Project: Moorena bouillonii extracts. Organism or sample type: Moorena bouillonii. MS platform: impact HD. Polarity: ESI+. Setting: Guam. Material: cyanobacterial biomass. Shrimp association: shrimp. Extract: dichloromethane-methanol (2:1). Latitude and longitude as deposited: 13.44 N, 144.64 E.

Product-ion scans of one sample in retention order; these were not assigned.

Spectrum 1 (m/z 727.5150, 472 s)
**over 70%** 727.5164
**10 to 30%** 237.0627	641.4752	642.4802	685.4360
**up to 10%** 105.0396	238.0628	239.0601	340.1688	364.3156	372.2478	380.1750	396.1963	416.1461	440.2260	555.4348	556.4391	643.4747	670.5026	671.4786	672.4781	686.4380	686.5842	687.4568	688.4789	689.4864	690.4954	709.4426	724.4724	724.5344	724.6014	724.7855	725.3867	725.4893	725.5710	725.7694

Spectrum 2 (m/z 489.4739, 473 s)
**over 70%** 489.4744
**30 to 70%** 487.4960
**10 to 30%** 166.1242	198.1175	486.4955	487.4062
**up to 10%** 96.0375	100.0818	110.0559	151.0989	152.1077	207.1683	208.1733	221.1884	419.3914	486.3843	487.2639	487.3488

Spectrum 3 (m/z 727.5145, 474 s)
**over 70%** 685.4385	727.5131
**30 to 70%** 686.4405
**10 to 30%** 237.0635	641.4769	642.4791
**up to 10%** 687.4422	688.4839	724.5300	724.6080	725.4703	725.5345	725.5947

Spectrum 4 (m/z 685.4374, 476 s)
**over 70%** 685.4367
**10 to 30%** 248.1139
**up to 10%** 105.0414	121.0383	156.0787	164.0849	165.0978	249.1158	276.1116	277.1146	297.2674	311.2833	334.1717	382.1725	384.3168	403.2170	404.2255	405.2201	406.3327	530.3189	531.3218	601.5215	602.5184	609.3953	650.5474	682.4970	682.5703	682.6373	683.5225	683.5726	683.6241

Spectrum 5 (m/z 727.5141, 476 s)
**over 70%** 685.4368
**30 to 70%** 686.4386
**10 to 30%** 727.5137
**up to 10%** 237.0632	641.4742	687.4443

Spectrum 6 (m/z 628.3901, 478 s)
**over 70%** 590.4146
**30 to 70%** 591.4185	592.4133	626.3917
**10 to 30%** 593.4164	625.4761	628.3904
**up to 10%** 299.1826	313.2012	554.4365	594.4126	625.4127	626.4771

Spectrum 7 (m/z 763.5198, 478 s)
**over 70%** 101.0415
**10 to 30%** 102.0447	760.5840	761.5497
**up to 10%** 95.0174	97.0469	98.0429	102.0977	105.0420	123.0526	167.9768	197.0608	398.2054	404.3112	416.1534	440.2892	515.2385	524.4474	533.2578	760.4704	760.5170	761.4709

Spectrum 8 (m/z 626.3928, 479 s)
**over 70%** 590.4146
**30 to 70%** 591.4186	592.4124	626.3921
**10 to 30%** 593.4147	623.0323
**up to 10%** 299.1855	313.1999	327.2519	548.4011	554.4399	624.0314

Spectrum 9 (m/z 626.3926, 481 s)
**over 70%** 590.4152
**30 to 70%** 591.4183	592.4141	626.3921
**10 to 30%** 299.1863	623.0325
**up to 10%** 313.2003	327.2536	548.4034	554.4390	593.4166	624.0327

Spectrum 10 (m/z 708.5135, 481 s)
**over 70%** 495.2641	551.3273	607.3912	663.4551
**30 to 70%** 496.2667	498.2959	552.3301	608.3932	664.4558	706.3632
**10 to 30%** 338.3338	439.1987	491.4634	609.4004	706.5872
**up to 10%** 90.0600	152.0824	210.1665	244.1408	398.2769	422.3218	423.3191	440.1974	490.4563	497.2641	500.2975	553.3371	622.3383	623.3392	652.4698	665.4604	676.5074	705.4698	705.5422	705.6176	706.4932

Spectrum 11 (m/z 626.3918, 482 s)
**over 70%** 590.4156
**30 to 70%** 591.4173	592.4135	626.3922
**10 to 30%** 593.4142	623.0319
**up to 10%** 299.1851	313.2011	327.2554	554.4388	623.5486	624.0339

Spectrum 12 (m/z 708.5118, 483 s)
**over 70%** 495.2612	551.3265	607.3909
**30 to 70%** 496.2647	552.3305	608.3959	663.4520	664.4559	706.3591
**10 to 30%** 338.3322	439.1994	491.4605	498.2966	706.5803
**up to 10%** 90.0605	226.1265	251.2222	280.2869	339.3390	368.0402	422.3205	423.3243	440.1997	490.4579	497.2670	499.2944	500.3022	553.3348	587.5085	609.3997	622.3370	652.4692	665.4717	705.5247	705.5571	705.6109

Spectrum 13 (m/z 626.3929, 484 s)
**over 70%** 590.4152
**30 to 70%** 591.4184	592.4141	626.3933
**10 to 30%** 623.0335
**up to 10%** 299.1848	313.2002	327.2535	548.4034	554.4388	593.4152	623.5418	624.0332

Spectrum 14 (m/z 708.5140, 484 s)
**over 70%** 495.2633	551.3267	607.3892
**30 to 70%** 498.2943	552.3333	608.3930	663.4541	664.4568	706.3625	706.5781
**10 to 30%** 226.1300	338.3329	439.1998	491.4591	496.2683	705.5600
**up to 10%** 90.0614	105.0411	368.0425	370.0454	398.2720	422.3204	423.3236	490.4591	499.3002	500.2930	553.3347	587.5016	609.3955	622.3419	652.4680	665.4572	670.5560	676.5098	706.5013	708.5109

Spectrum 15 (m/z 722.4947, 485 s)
**over 70%** 685.4370
**10 to 30%** 495.2638	551.3276	607.3895	686.4418
**up to 10%** 439.1989	496.2679	552.3309	608.3951	663.4525	664.4561	720.5897

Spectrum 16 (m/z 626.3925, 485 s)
**over 70%** 590.4161
**30 to 70%** 591.4189	592.4148	626.3928
**10 to 30%** 593.4162	623.0323
**up to 10%** 299.1848	313.2010	327.2542	548.4034	554.4383	624.0350

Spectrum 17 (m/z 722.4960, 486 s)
**over 70%** 685.4363
**10 to 30%** 495.2616	551.3275	607.3900	686.4410	720.5944
**up to 10%** 394.3413	395.3468	439.1960	496.2647	552.3267	608.3952	663.4536	664.4552

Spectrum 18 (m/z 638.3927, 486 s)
**over 70%** 380.1745	602.4146
**30 to 70%** 603.4210	604.4241	638.3898
**10 to 30%** 283.2513	311.2845	381.1760	382.1741	416.1511	605.4260	636.5502
**up to 10%** 105.0416	255.2178	312.2886	344.2016	383.1731	418.1497	560.4094	562.4087	593.2681	602.3563	606.4230	635.3146	635.4444	635.5131	635.5583	636.3234

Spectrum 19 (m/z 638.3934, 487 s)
**over 70%** 380.1735	602.4156	604.4254
**30 to 70%** 603.4186	638.3915
**10 to 30%** 283.2509	381.1759	382.1736	416.1523	605.4250	606.4271	635.5234	635.5631	636.5465
**up to 10%** 105.0423	107.0579	154.0091	166.0096	255.2169	256.2227	284.2548	311.2831	344.1963	382.2856	418.1464	419.1507	562.4052	566.4465	575.2993	635.3174	636.3257

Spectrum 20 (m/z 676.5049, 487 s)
**over 70%** 364.3141
**30 to 70%** 640.5275
**10 to 30%** 338.2955	365.3177	400.2917	638.3898	641.5293	673.5331	673.5944	674.3613	674.5916	676.5084
**up to 10%** 105.0406	339.3004	366.3165	401.2946	402.2877	416.1330	495.2605	551.3253	587.5037	588.5044	607.3890	639.3876	640.3936	641.3912	642.5283	672.5906	673.4703	674.4563	674.5366

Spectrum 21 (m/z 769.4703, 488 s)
**over 70%** 769.4704
**10 to 30%** 404.3046	515.2402	516.2499	533.2545
**up to 10%** 101.0421	105.0428	117.0422	351.1540	405.3115	406.3135	440.2826	441.2930	442.2771	487.2459	524.4449	534.2663	766.4683	766.5297	766.6277	767.4221	767.5588	767.6368

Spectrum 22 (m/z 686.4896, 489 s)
**over 70%** 686.4893
**10 to 30%** 248.1137	276.1105	403.2169
**up to 10%** 95.0264	105.0405	121.0378	122.9798	136.0114	156.0801	164.0862	165.0918	249.1151	255.1933	268.1684	277.1143	283.1881	308.1647	310.1643	311.1625	334.1688	380.1788	390.1746	391.1777	392.1808	404.2227	446.3058	530.3192	531.3232	599.2726	601.5204	683.5104	683.5784	683.6398	684.4406	684.5743

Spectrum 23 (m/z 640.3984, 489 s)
**over 70%** 380.1741	602.4153	604.4269
**30 to 70%** 283.2520	603.4197	605.4283	638.3925	640.3992
**10 to 30%** 284.2554	311.2833	381.1777	382.1720	606.4299	638.5255
**up to 10%** 105.0407	154.0100	255.2196	338.1661	344.1931	383.1774	416.1511	418.1520	560.4005	568.4524	607.4315	637.5244

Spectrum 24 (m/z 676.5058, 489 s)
**over 70%** 364.3132
**30 to 70%** 640.5275
**10 to 30%** 365.3156	400.2905	641.5322	676.5084
**up to 10%** 338.2966	366.3185	382.2047	401.2917	402.2881	587.5073	638.3940	640.3867	642.5337	673.5414	673.5936	674.3603	674.5411	674.6083

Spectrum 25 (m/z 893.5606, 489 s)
**over 70%** 539.2405
**10 to 30%** 540.2401	615.2565	893.5586
**up to 10%** 541.2471	583.2283	610.2795	611.2687	612.2778	616.2595	890.5649

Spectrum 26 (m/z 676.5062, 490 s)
**over 70%** 364.3141
**30 to 70%** 640.5297
**10 to 30%** 365.3162	400.2901	641.5300
**up to 10%** 338.2961	381.2148	382.2059	383.2164	402.2888	416.1339	418.1820	420.1837	638.3880	640.3907	642.5366	673.5463	673.5946	674.3654	674.5526	674.6077	676.5020

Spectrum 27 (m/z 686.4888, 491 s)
**over 70%** 686.4890
**10 to 30%** 248.1136	276.1094	403.2176
**up to 10%** 105.0408	122.9808	136.0123	149.1088	156.0786	164.0829	249.1184	268.1662	270.1703	277.1161	308.1653	309.1658	311.2836	312.2885	334.1727	390.1743	391.1812	392.1695	404.2209	446.2889	530.3196	531.3272	601.5166	602.5221	650.3979	651.5492	683.4316	683.5231	683.5747	684.4343	684.5040	684.5814

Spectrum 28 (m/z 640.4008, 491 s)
**over 70%** 604.4286
**30 to 70%** 380.1741	602.4141	605.4332	606.4302	640.4039
**10 to 30%** 283.2516	382.1706	603.4215	607.4354	638.3917
**up to 10%** 255.2174	311.2835	381.1766	383.1745	416.1526	418.1517	568.4527	637.5385	638.5377

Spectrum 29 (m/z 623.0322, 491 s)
**over 70%** 590.4153
**30 to 70%** 540.0028	591.4182	623.0316
**10 to 30%** 477.9850	558.0159	620.5357
**up to 10%** 299.1814	331.9435	393.9639	413.9710	415.9656	455.9855	475.9898	554.4401	592.4099

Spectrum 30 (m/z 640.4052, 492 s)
**over 70%** 604.4301
**30 to 70%** 605.4341	606.4297	640.4047
**10 to 30%** 283.2520	380.1733	602.4155	603.4202	607.4318	638.3923
**up to 10%** 311.2841	381.1762	382.1720	568.4576	637.5458	638.5356

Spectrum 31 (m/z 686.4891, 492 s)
**over 70%** 686.4892
**10 to 30%** 276.1109
**up to 10%** 105.0410	122.9787	136.0130	164.0870	165.0874	248.1118	249.1231	268.1699	277.1178	297.2639	308.1674	309.1636	310.1628	311.2859	312.2895	390.1714	391.1827	392.1690	393.1804	403.2174	404.2180	416.1340	530.3163	601.5156	650.3903	651.5507	652.3926	652.5359	683.5059	683.5784	683.6400	684.4370	684.5136	684.5551

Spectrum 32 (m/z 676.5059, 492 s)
**over 70%** 364.3130
**30 to 70%** 640.5280
**10 to 30%** 365.3154	382.2088	383.2094	638.3934	641.5314	673.5969
**up to 10%** 319.2484	366.3252	380.2101	381.2125	400.2924	416.1357	418.1833	419.1907	420.1818	587.5002	639.3954	640.3915	642.5310	673.4280	673.5519	674.3680	674.5177	674.6063	676.5117

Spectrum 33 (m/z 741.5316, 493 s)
**over 70%** 741.5309
**10 to 30%** 655.4930
**up to 10%** 105.0404	267.1087	400.2930	401.2972	420.2038	421.2091	422.2090	455.2166	457.3102	458.1854	569.4534	570.4562	656.4975	657.5055	707.5106	738.4504	738.4934	738.5632	738.6416	738.7952	739.5803	739.6399	739.7847

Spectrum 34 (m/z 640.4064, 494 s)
**over 70%** 604.4310
**30 to 70%** 605.4344	606.4299	640.4075
**10 to 30%** 380.1745	602.4149
**up to 10%** 283.2520	381.1784	382.1711	568.4521	603.4194	607.4322	638.3931

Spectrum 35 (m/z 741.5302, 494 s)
**over 70%** 741.5298
**10 to 30%** 655.4917
**up to 10%** 105.0399	295.1416	313.1094	364.3264	420.2124	456.1826	458.1973	569.4584	570.4617	656.4963	657.5065	702.4545	738.4962	738.5455	738.6091	738.6588	738.7939	739.4553	739.5308	739.5919	739.6421

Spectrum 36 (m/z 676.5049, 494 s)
**over 70%** 364.3134
**30 to 70%** 638.3899	640.5268
**10 to 30%** 365.3161	382.2074	383.2099	419.1877	640.3931	641.3923	641.5308	674.3676
**up to 10%** 380.2096	381.2151	418.1798	420.1826	587.5010	602.4153	639.3963	642.3970	642.5371	673.4189	673.5305	673.5981	674.4902	674.5939	676.4974

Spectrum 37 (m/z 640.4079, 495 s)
**over 70%** 604.4305
**30 to 70%** 605.4341	606.4307	640.4084
**10 to 30%** 607.4307
**up to 10%** 283.2511	380.1728	568.4517	602.4149	603.4164	638.3934

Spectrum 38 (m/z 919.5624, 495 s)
**over 70%** 919.5632
**30 to 70%** 578.2879	591.2615	622.2794	625.2227
**10 to 30%** 506.2660	518.2264	563.2645	579.2889	592.2691	604.2668	623.2817	626.2206	627.2206	643.2316	644.2341	677.2968	901.5480	902.5504
**up to 10%** 448.2231	477.2586	491.2421	505.2526	519.2584	531.2363	535.2352	535.2640	536.2396	549.2482	551.2641	564.2673	609.2638	640.2909	645.2317	651.2876	903.5472

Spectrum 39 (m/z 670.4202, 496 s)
**over 70%** 380.2101
**30 to 70%** 382.2081	416.1895
**10 to 30%** 283.2516	311.2842	381.2143	417.1917	418.1870	638.3923	668.6177
**up to 10%** 312.2902	344.2347	383.2102	419.1878	634.4416	639.3964	667.5438	668.5536	670.4195

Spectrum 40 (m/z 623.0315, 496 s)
**over 70%** 540.0042	623.0308
**30 to 70%** 558.0164	620.5377
**10 to 30%** 299.1850	393.9621	415.9717	455.9843	475.9881	477.9860	541.0114	590.4168
**up to 10%** 269.9283	289.9353	331.9449	351.9493	395.9618	413.9736	416.9603	457.9884	478.9826	591.4209	592.4172	619.5606
